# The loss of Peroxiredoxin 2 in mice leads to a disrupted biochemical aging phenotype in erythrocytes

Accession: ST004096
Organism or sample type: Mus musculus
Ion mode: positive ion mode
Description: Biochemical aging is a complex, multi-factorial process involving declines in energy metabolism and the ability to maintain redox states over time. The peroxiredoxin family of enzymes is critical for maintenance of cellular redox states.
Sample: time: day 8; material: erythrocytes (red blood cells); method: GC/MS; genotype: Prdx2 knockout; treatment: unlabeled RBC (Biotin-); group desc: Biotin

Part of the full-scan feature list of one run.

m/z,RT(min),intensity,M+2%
196.2,10.03,8.3e4,-
176.1,10.03,8.3e4,-
98.1,10.03,8.2e4,-
137.9,10.03,7.9e4,-
119.1,10.03,7.8e4,-
69.0,10.03,7.3e4,-
168.9,10.03,6.5e4,-
120.2,10.03,6.3e4,-
62.3,10.03,6.2e4,-
154.2,10.03,6.2e4,-
58.1,10.03,3.2e5,-
71.1,10.03,3.1e5,-
117.1,10.03,2.9e5,-
127.0,10.03,2.7e5,-
203.1,10.03,2.2e5,-
86.2,10.03,2.0e5,-
160.0,10.03,2.0e5,-
77.0,10.03,2.0e5,-
214.1,10.03,1.8e5,-
223.2,10.03,1.7e5,-
57.1,10.03,1.7e5,-
212.0,10.03,1.5e5,-
163.2,10.03,1.3e5,-
116.0,10.03,1.3e5,-
239.1,10.03,1.3e5,-
91.0,10.03,1.3e5,-
90.1,10.03,1.2e5,-
329.2,10.03,1.1e5,-
63.1,10.03,1.1e5,-
55.0,10.03,1.0e5,-
60.2,10.03,9.6e4,-
93.2,10.03,9.0e4,-
194.0,10.03,8.7e4,-
123.8,10.03,7.9e4,-
87.1,10.03,7.6e4,-
65.1,10.03,7.6e4,-
61.2,10.03,7.4e4,-
84.2,10.03,7.2e4,-
240.2,10.03,7.0e4,-
118.1,10.03,6.9e4,-
193.1,10.03,6.6e4,-
164.9,10.03,6.6e4,-
159.3,10.03,6.4e4,-
195.1,10.03,6.2e4,-
175.4,10.03,6.1e4,-
99.1,10.04,1.9e5,-
89.0,10.04,1.6e5,-
174.2,10.04,9.6e4,-
61.0,10.04,8.4e4,-
327.1,10.04,7.2e4,-
163.9,10.04,7.1e4,-
152.9,10.04,6.2e4,-
265.2,10.06,6.3e4,-
206.1,10.07,9.2e4,-
174.2,10.07,8.5e4,-
241.1,10.11,1.8e5,-
229.3,10.11,1.4e5,-
361.1,10.11,1.3e5,-
271.2,10.11,8.8e4,-
375.2,10.11,8.0e4,-
272.2,10.11,7.6e4,-
256.1,10.11,6.7e4,-
362.0,10.11,6.4e4,-
231.2,10.11,6.3e4,-
72.1,10.11,1.8e5,-
229.1,10.11,1.6e5,-
146.3,10.11,1.5e5,-
66.1,10.11,7.4e4,-
347.3,10.11,7.3e4,-
216.2,10.12,1.6e5,-
215.4,10.12,9.7e4,-
130.7,10.12,8.6e4,-
114.2,10.12,6.3e4,-
173.4,10.12,2.5e5,-
200.1,10.12,2.0e5,-
141.2,10.12,1.9e5,-
214.2,10.12,1.7e5,-
59.1,10.12,1.5e5,-
128.1,10.12,1.2e5,-
102.1,10.12,1.2e5,-
172.0,10.12,1.0e5,-
86.0,10.12,9.2e4,-
100.2,10.12,8.9e4,-
130.2,10.12,8.4e4,-
259.3,10.12,8.0e4,-
218.2,10.12,7.9e4,-
217.2,10.12,7.8e4,-
190.1,10.12,7.4e4,-
214.9,10.12,6.9e4,-
175.0,10.12,1.3e5,-
132.2,10.12,1.1e5,-
172.4,10.12,8.1e4,-
126.1,10.12,7.0e4,-
204.4,10.12,7.0e4,-
299.2,10.13,6.3e4,-
70.0,10.16,8.9e4,-
69.1,10.16,6.2e4,-
142.1,10.16,2.2e5,-
141.2,10.16,1.0e5,-
281.1,10.16,9.6e4,-
158.2,10.16,8.7e4,-
117.1,10.16,8.1e4,-
74.0,10.17,1.1e5,-
156.3,10.17,8.0e4,-
117.1,10.19,6.2e4,-
74.0,10.19,1.0e5,-
193.1,10.19,6.1e4,-
206.5,10.21,1.3e5,-
299.0,10.22,6.7e4,-
148.1,10.24,7.1e4,-
96.1,10.26,8.6e4,-
206.2,10.26,1.0e5,-
148.1,10.26,6.5e4,-
281.2,10.27,8.6e4,-
72.5,10.28,1.1e5,-
206.7,10.28,1.7e5,-
206.2,10.29,1.2e5,-
221.1,10.29,7.1e4,-
95.9,10.30,7.7e4,-
75.0,10.33,2.1e5,-
117.2,10.33,1.0e5,-
145.1,10.33,8.6e4,-
74.2,10.33,8.1e4,-
131.4,10.33,6.9e4,-
129.1,10.33,1.2e5,-
281.1,10.33,1.1e5,-
217.1,10.33,8.7e4,-
190.9,10.33,8.3e4,-
132.2,10.33,8.0e4,-
285.3,10.34,1.3e5,-
96.1,10.34,9.3e4,-
191.2,10.34,7.2e4,-
174.1,10.36,1.0e5,-
96.2,10.39,7.2e4,-
206.2,10.40,8.1e4,-
190.7,10.40,8.0e4,-
327.0,10.41,1.4e5,24
404.9,10.41,6.4e4,-
405.2,10.41,1.0e5,-
156.1,10.41,7.6e4,-
281.1,10.42,1.0e5,-
72.4,10.42,8.9e4,-
149.2,10.45,8.1e4,-
191.1,10.45,8.1e4,-
264.1,10.45,1.4e5,-
148.2,10.46,1.0e5,-
206.6,10.48,1.8e5,-
132.7,10.50,6.3e4,-
518.2,10.50,2.1e5,-
430.3,10.50,7.2e4,-
188.1,10.51,3.0e5,-
74.1,10.51,2.8e5,-
428.4,10.51,1.5e5,-
100.0,10.51,9.6e4,-
131.2,10.51,8.8e4,-
192.1,10.51,6.8e4,-
221.3,10.51,6.1e4,-
72.1,10.51,2.6e5,-
217.2,10.51,1.8e5,-
174.0,10.51,1.3e5,-
519.3,10.51,1.2e5,-
191.2,10.51,9.8e4,-
145.6,10.51,8.8e4,-
189.2,10.51,8.6e4,-
333.1,10.51,7.5e4,-
190.2,10.51,7.0e4,-
204.3,10.51,1.1e5,-
174.3,10.51,9.0e4,-
146.1,10.51,8.3e4,-
149.2,10.51,8.2e4,-
209.1,10.51,7.6e4,-
133.2,10.51,7.3e4,-
206.1,10.51,6.5e4,-
331.2,10.52,7.3e4,-
191.1,10.53,9.2e4,-
205.2,10.55,6.3e4,-
69.1,10.56,7.1e4,-
149.1,10.58,6.6e4,-
217.1,10.58,6.1e4,-
281.1,10.59,1.2e5,-
96.1,10.60,7.6e4,-
131.1,10.60,7.4e4,-
71.2,10.60,1.8e5,-
77.0,10.60,1.8e5,-
69.1,10.60,1.6e5,-
117.0,10.60,1.2e5,-
89.9,10.60,1.2e5,-
106.1,10.60,1.0e5,-
103.0,10.60,8.7e4,-
54.2,10.60,7.4e4,-
70.1,10.60,6.6e4,-
105.0,10.61,3.1e5,-
55.1,10.61,2.3e5,-
78.1,10.61,1.9e5,-
56.2,10.61,1.6e5,-
104.0,10.61,1.6e5,-
65.2,10.61,1.5e5,-
119.0,10.61,1.2e5,-
79.1,10.61,1.1e5,-
134.2,10.61,1.0e5,-
74.3,10.61,7.6e4,-
85.1,10.61,6.9e4,-
132.6,10.61,8.2e4,-
148.2,10.61,6.8e4,-
191.2,10.65,7.5e4,-
96.0,10.66,8.1e4,-
280.8,10.71,8.1e4,-
254.4,10.72,1.3e5,-
227.3,10.73,7.5e4,-
152.6,10.73,6.5e4,-
255.1,10.73,6.1e4,-
140.1,10.73,3.1e5,-
71.3,10.73,2.7e5,-
148.1,10.73,2.7e5,-
127.0,10.73,2.3e5,-
142.2,10.73,2.2e5,-
126.2,10.73,2.2e5,-
186.2,10.73,2.1e5,-
201.2,10.73,2.1e5,-
315.0,10.73,2.1e5,-
149.3,10.73,2.0e5,-
151.2,10.73,1.8e5,-
434.3,10.73,1.7e5,-
101.3,10.73,1.6e5,-
112.0,10.73,1.6e5,-
87.1,10.73,1.4e5,-
55.0,10.73,1.3e5,-
199.3,10.73,1.1e5,-
213.2,10.73,1.1e5,-
212.2,10.73,1.1e5,-
69.1,10.73,1.1e5,-
330.3,10.73,1.1e5,-
84.2,10.73,1.1e5,-
113.2,10.73,1.1e5,-
76.1,10.73,1.0e5,-
391.3,10.73,1.0e5,-
299.1,10.73,9.0e4,-
314.2,10.73,8.9e4,-
203.2,10.73,8.4e4,-
153.3,10.73,8.2e4,-
313.4,10.73,8.2e4,-
68.1,10.73,8.1e4,-
67.1,10.73,7.9e4,-
419.4,10.73,7.7e4,-
169.3,10.73,7.5e4,-
143.1,10.73,7.1e4,-
83.3,10.73,7.0e4,-
171.5,10.73,7.0e4,-
204.4,10.73,6.3e4,-
216.3,10.73,3.2e5,-
131.2,10.73,2.8e5,-
102.1,10.73,2.5e5,-
191.1,10.73,2.4e5,24
329.2,10.73,2.4e5,-
132.1,10.73,2.1e5,-
219.2,10.73,1.9e5,-
117.1,10.73,1.8e5,-
99.1,10.73,1.6e5,-
85.2,10.73,1.6e5,-
160.3,10.73,1.5e5,-
77.0,10.73,1.5e5,-
215.2,10.73,1.4e5,-
116.1,10.73,1.4e5,-
217.3,10.73,1.4e5,-
149.1,10.73,1.3e5,-
103.0,10.73,1.2e5,-
171.0,10.73,1.2e5,-
57.0,10.73,1.2e5,-
58.1,10.73,1.2e5,-
60.1,10.73,1.1e5,-
82.3,10.73,1.1e5,-
145.1,10.73,1.1e5,-
220.2,10.73,1.1e5,-
188.2,10.73,1.1e5,-
55.2,10.73,1.1e5,-
70.1,10.73,9.4e4,-
135.2,10.73,9.2e4,-
272.1,10.73,8.8e4,-
97.2,10.73,8.8e4,-
83.0,10.73,8.5e4,-
170.3,10.73,8.1e4,-
61.1,10.73,7.8e4,-
320.5,10.73,7.5e4,-
273.2,10.73,6.8e4,-
89.1,10.73,6.6e4,-
98.0,10.73,6.3e4,-
131.0,10.74,2.7e5,-
125.8,10.74,1.3e5,-
111.4,10.74,6.9e4,-
185.2,10.74,6.8e4,-
669.4,10.75,6.7e4,-
281.1,10.77,1.8e5,-
221.2,10.77,8.1e4,-
209.1,10.77,1.0e5,-
206.4,10.77,9.8e4,-
341.1,10.77,7.5e4,-
55.1,10.79,6.1e4,-
116.5,10.79,6.3e4,-
96.2,10.81,6.4e4,-
147.6,10.81,6.2e4,-
218.2,10.83,1.2e5,-
217.3,10.83,7.3e4,-
219.3,10.83,6.5e4,-
74.6,10.84,7.8e4,-
148.2,10.86,8.8e4,-
72.3,10.86,7.5e4,-
69.1,10.86,6.2e4,-
209.2,10.87,1.2e5,-
129.0,10.88,9.6e4,-
299.2,10.88,7.0e4,-
208.9,10.89,7.0e4,-
70.1,10.89,7.0e4,-
96.3,10.91,7.3e4,-
206.1,10.93,6.2e4,-
191.1,10.94,1.1e5,-
72.3,10.95,9.5e4,-
146.4,10.95,8.3e4,-
77.0,10.96,9.1e4,-
149.1,10.97,1.4e5,-
204.0,10.99,7.2e4,-
204.4,10.99,7.9e4,-
72.6,11.00,1.1e5,-
281.2,11.01,1.1e5,-
206.4,11.01,1.2e5,-
74.0,11.02,6.1e4,-
96.0,11.03,9.7e4,-
191.2,11.03,6.8e4,-
146.5,11.04,8.0e4,-
74.3,11.05,9.1e4,-
96.2,11.06,8.5e4,-
190.9,11.07,8.2e4,-
148.2,11.07,6.7e4,-
95.0,11.08,6.4e4,-
191.1,11.10,1.3e5,-
217.2,11.12,9.9e4,-
206.5,11.12,1.7e5,-
208.2,11.13,1.5e5,-
209.1,11.13,1.1e5,-
133.0,11.15,9.9e4,-
72.3,11.15,7.8e4,-
190.9,11.19,7.9e4,-
77.0,11.19,7.9e4,-
96.0,11.20,6.4e4,-
281.2,11.20,1.3e5,-
72.3,11.21,9.1e4,-
209.1,11.22,1.1e5,-
299.2,11.25,7.7e4,-
281.3,11.26,7.5e4,-
148.1,11.26,8.1e4,-
147.5,11.27,1.1e5,-
206.3,11.27,9.9e4,-
189.2,11.27,6.1e4,-
131.2,11.27,6.6e4,-
72.7,11.28,1.5e5,-
146.0,11.29,6.3e4,-
132.8,11.30,7.2e4,-
96.1,11.30,7.0e4,-
281.0,11.32,9.4e4,-
192.9,11.33,6.3e4,-
206.4,11.35,1.1e5,-
299.0,11.35,7.8e4,-
69.2,11.35,2.6e5,-
312.4,11.35,2.2e5,-
201.2,11.35,1.6e5,-
285.4,11.35,1.0e5,-
299.3,11.35,9.5e4,-
310.9,11.35,7.1e4,-
70.1,11.35,6.6e4,-
115.1,11.35,6.3e4,-
80.8,11.35,6.2e4,-
57.1,11.36,2.8e5,-
68.7,11.36,1.9e5,-
133.1,11.36,1.6e5,-
146.1,11.36,1.5e5,-
71.1,11.36,1.5e5,-
83.1,11.36,1.4e5,-
95.1,11.36,1.3e5,-
131.5,11.36,1.2e5,-
98.1,11.36,1.2e5,-
67.1,11.36,1.1e5,-
81.2,11.36,1.1e5,-
269.3,11.36,1.1e5,-
93.1,11.36,1.0e5,-
56.1,11.36,1.0e5,-
311.6,11.36,9.1e4,-
191.1,11.36,9.0e4,-
143.0,11.36,8.9e4,-
97.0,11.36,8.5e4,-
61.1,11.36,8.4e4,-
54.2,11.36,7.8e4,-
84.2,11.36,7.3e4,-
134.4,11.36,7.1e4,-
59.1,11.36,7.0e4,-
185.1,11.36,6.5e4,-
148.2,11.39,7.3e4,-
282.2,11.39,6.6e4,-
281.3,11.40,8.7e4,-
96.1,11.41,7.8e4,-
156.1,11.41,6.2e4,-
206.6,11.41,2.0e5,-
